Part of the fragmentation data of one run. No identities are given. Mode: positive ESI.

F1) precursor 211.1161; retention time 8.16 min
strong (>30%): 211.118
medium (5-30%): 86.083 138.111 98.046 192.074 153.037 107.046 114.080
weak (<5%): 97.085 182.078 166.100 183.131 86.069

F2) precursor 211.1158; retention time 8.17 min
strong (>30%): 211.117
medium (5-30%): 138.109 86.080 99.052 150.022 98.048 135.072 170.086 151.050
weak (<5%): 122.962 195.065

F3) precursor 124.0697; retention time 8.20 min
strong (>30%): 124.071
medium (5-30%): 83.049
weak (<5%): 122.067 84.032 81.033

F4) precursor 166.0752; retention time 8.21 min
strong (>30%): 124.069 166.078
medium (5-30%): 122.065 84.030 149.046 83.049 120.063 134.068 117.938 125.078 126.074 128.086

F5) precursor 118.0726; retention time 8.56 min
strong (>30%): 118.073
medium (5-30%): 94.929 104.928 76.904
weak (<5%): 76.923

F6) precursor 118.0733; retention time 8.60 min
strong (>30%): 118.075
medium (5-30%): 111.008 112.944

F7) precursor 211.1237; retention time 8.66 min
strong (>30%): 211.126
medium (5-30%): 86.088 155.142 150.093 139.089 184.065 145.043 169.079
weak (<5%): 87.090 168.059 154.057 126.109

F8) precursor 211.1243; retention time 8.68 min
strong (>30%): 211.125
medium (5-30%): 86.088 168.058 183.133 110.046 141.092 153.056 171.931 113.103 98.047 168.031 96.032 167.142 150.068 159.056 138.113
weak (<5%): 105.037 140.053

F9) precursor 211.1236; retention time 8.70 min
strong (>30%): 211.126
medium (5-30%): 190.992 155.134 86.085 126.066 98.028 151.102 139.040 186.946 183.132 114.076 119.040
weak (<5%): 127.919

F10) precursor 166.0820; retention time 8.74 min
strong (>30%): 166.083 124.075
medium (5-30%): 120.070 139.112 84.954 125.069 139.076 123.081

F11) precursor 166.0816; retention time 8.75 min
strong (>30%): 124.075 166.080
medium (5-30%): 125.063 84.034 148.074 84.018 94.949 83.050
weak (<5%): 97.067

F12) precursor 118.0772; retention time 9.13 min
strong (>30%): 118.078
medium (5-30%): 93.949 75.047

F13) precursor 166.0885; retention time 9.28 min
strong (>30%): 166.088 124.081
medium (5-30%): 136.091 126.072 125.077 125.058 149.066 81.038 139.117
weak (<5%): 164.128

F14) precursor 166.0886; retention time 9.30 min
strong (>30%): 166.087 124.079
medium (5-30%): 125.079 122.088 126.060 149.061
weak (<5%): 148.085

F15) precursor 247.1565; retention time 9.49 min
strong (>30%): 124.082
medium (5-30%): 148.081 174.077 125.076 205.976 181.973 181.073 155.070 162.085 150.931 155.971 205.090 159.058 158.974

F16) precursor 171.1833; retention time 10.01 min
strong (>30%): 100.112 171.184
medium (5-30%): 101.111
weak (<5%): 128.130

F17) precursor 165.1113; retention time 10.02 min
strong (>30%): 124.086
medium (5-30%): 165.108 148.089 116.958 125.094 107.058 126.081 120.080 151.022 150.100 125.069 103.951 119.966 124.037 147.066 152.953

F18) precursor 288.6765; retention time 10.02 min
strong (>30%): 110.069 116.068 251.151 165.111 223.153 124.084
medium (5-30%): 178.132 166.093 86.092 183.151 148.082 182.877 252.148 219.110 243.079 150.957 166.116 205.129

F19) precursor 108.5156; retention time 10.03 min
strong (>30%): 96.008 97.008 87.002 106.016 88.003
medium (5-30%): 107.011 86.002 89.001 93.956 105.003

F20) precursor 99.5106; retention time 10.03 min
strong (>30%): 97.007 88.003
medium (5-30%): 98.004 89.000 96.007
weak (<5%): 78.997

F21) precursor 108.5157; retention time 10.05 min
strong (>30%): 96.007 87.002
medium (5-30%): 98.010 105.012 97.008 106.013 77.998 86.004 88.001 95.007 99.947 77.000 87.115
weak (<5%): 87.083 89.933 104.017 96.048

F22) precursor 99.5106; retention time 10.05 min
strong (>30%): 97.008 88.003
medium (5-30%): 87.003 98.006 96.007
weak (<5%): 86.981

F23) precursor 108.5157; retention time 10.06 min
strong (>30%): 96.008 87.002
medium (5-30%): 86.005 77.997 97.009 95.009
weak (<5%): 105.012 88.001

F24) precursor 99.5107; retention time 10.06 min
strong (>30%): 97.007 87.003 88.003 98.007
medium (5-30%): 96.008 90.944 79.000 91.007 95.979 88.023 77.996 97.990 92.948
weak (<5%): 83.995

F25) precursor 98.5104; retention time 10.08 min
strong (>30%): 87.002 96.008
medium (5-30%): 97.008 77.996 86.003 88.004 95.010
weak (<5%): 88.026 87.032

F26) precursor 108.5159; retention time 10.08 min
strong (>30%): 87.002 96.008
medium (5-30%): 77.998 95.010 97.006 86.006 105.012
weak (<5%): 99.946 89.024

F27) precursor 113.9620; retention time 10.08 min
strong (>30%): 90.946 113.962
medium (5-30%): 108.957 100.942 108.009
weak (<5%): 89.999 109.958 99.003 92.946

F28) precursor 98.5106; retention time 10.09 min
strong (>30%): 96.008 87.002
medium (5-30%): 97.008 86.004 88.003
weak (<5%): 77.998 95.012

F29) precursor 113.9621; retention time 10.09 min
strong (>30%): 90.946 113.962
medium (5-30%): 108.956 100.942 108.008
weak (<5%): 89.999 109.009

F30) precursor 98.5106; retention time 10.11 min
strong (>30%): 96.009 87.003
medium (5-30%): 97.007 86.005 77.997
weak (<5%): 88.001

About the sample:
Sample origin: Escherichia coli
Acquired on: maXis 4G
Study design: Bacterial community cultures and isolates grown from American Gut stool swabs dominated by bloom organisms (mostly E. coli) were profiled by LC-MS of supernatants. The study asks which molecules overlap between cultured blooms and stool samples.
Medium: tryptic soy broth
Material: culture supernatant
Extract: solid-phase extraction, methanol eluate
Project: AMG Bloom Attack
